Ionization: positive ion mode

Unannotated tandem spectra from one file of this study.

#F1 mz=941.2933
|mz|RelativeIntensity|
|:-:|:-:|
|84.9603|1|
|85.0292|11|
|90.0555|2|
|118.0871|7|
|120.0668|2|
|127.0396|2|
|145.0501|7|
|148.0611|5|
|163.0612|16|
|203.0537|17|
|325.1153|7|
|365.1088|100|
|366.1124|9|
|381.0829|2|
|383.1178|4|
|423.0682|2|
|527.1647|71|
|585.1245|1|
|689.2195|20|
|851.2758|5|

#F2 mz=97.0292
|mz|RelativeIntensity|
|:-:|:-:|
|59.0736|8|
|69.0341|1|
|80.9487|100|
|84.0451|3|
|84.9604|5|
|85.0291|56|
|90.0557|13|
|97.0292|4|

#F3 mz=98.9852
|mz|RelativeIntensity|
|:-:|:-:|
|59.0735|11|
|69.0341|1|
|80.9486|100|
|84.0448|3|
|84.9603|5|
|85.0292|48|
|90.0555|11|
|97.0293|3|

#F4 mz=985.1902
|mz|RelativeIntensity|
|:-:|:-:|
|84.9604|1|
|85.0291|12|
|90.0557|3|
|118.0870|6|
|120.0666|2|
|127.0396|3|
|145.0502|7|
|148.0611|6|
|163.0613|18|
|203.0538|15|
|325.1154|8|
|365.1089|100|
|366.1122|9|
|381.0826|2|
|383.1175|4|
|423.0677|2|
|527.1649|71|
|585.1234|1|
|689.2194|20|
|851.2764|5|

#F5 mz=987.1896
|mz|RelativeIntensity|
|:-:|:-:|
|84.9604|1|
|85.0291|12|
|90.0557|3|
|118.0870|6|
|120.0666|2|
|127.0396|3|
|145.0502|7|
|148.0611|6|
|163.0613|18|
|203.0538|15|
|325.1154|8|
|365.1089|100|
|366.1122|9|
|381.0826|2|
|383.1175|4|
|423.0677|2|
|527.1649|71|
|585.1234|1|
|689.2194|20|
|851.2764|5|

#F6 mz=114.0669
|mz|RelativeIntensity|
|:-:|:-:|
|59.0735|100|
|74.0609|23|
|84.0446|33|
|84.9603|54|
|88.0433|1|
|97.9691|6|
|104.1078|36|
|106.0505|33|

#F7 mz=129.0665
|mz|RelativeIntensity|
|:-:|:-:|
|59.0735|34|
|74.0609|8|
|84.0446|11|
|97.9691|2|
|110.0718|1|
|118.0870|100|

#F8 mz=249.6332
|mz|RelativeIntensity|
|:-:|:-:|
|57.0708|2|
|66.0201|5|
|68.9829|17|
|70.0658|8|
|72.0817|1|
|84.0450|2|
|84.0816|29|
|84.9604|100|
|85.0836|1|
|89.0606|3|
|102.1283|1|
|110.0720|3|
|129.1034|2|
|155.9018|19|
|185.9131|8|
|203.9048|3|
|229.9058|14|

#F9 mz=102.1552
|mz|RelativeIntensity|
|:-:|:-:|
|59.0736|24|
|74.0609|14|
|85.0293|100|
|87.0453|2|
|90.0557|20|
|97.0291|5|

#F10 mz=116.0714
|mz|RelativeIntensity|
|:-:|:-:|
|74.0609|11|
|84.9604|23|
|104.1078|14|
|110.0716|4|
|116.0715|100|

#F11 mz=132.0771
|mz|RelativeIntensity|
|:-:|:-:|
|74.0609|9|
|84.0449|9|
|84.9604|18|
|97.9693|2|
|103.1311|1|
|104.1078|11|
|110.0716|4|
|118.0869|100|

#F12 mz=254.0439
|mz|RelativeIntensity|
|:-:|:-:|
|74.0609|1|
|84.0449|1|
|84.9604|3|
|104.1078|2|
|110.0716|1|
|116.0715|13|
|118.0869|15|
|144.0853|1|
|147.1136|1|
|175.1200|3|
|254.0450|100|
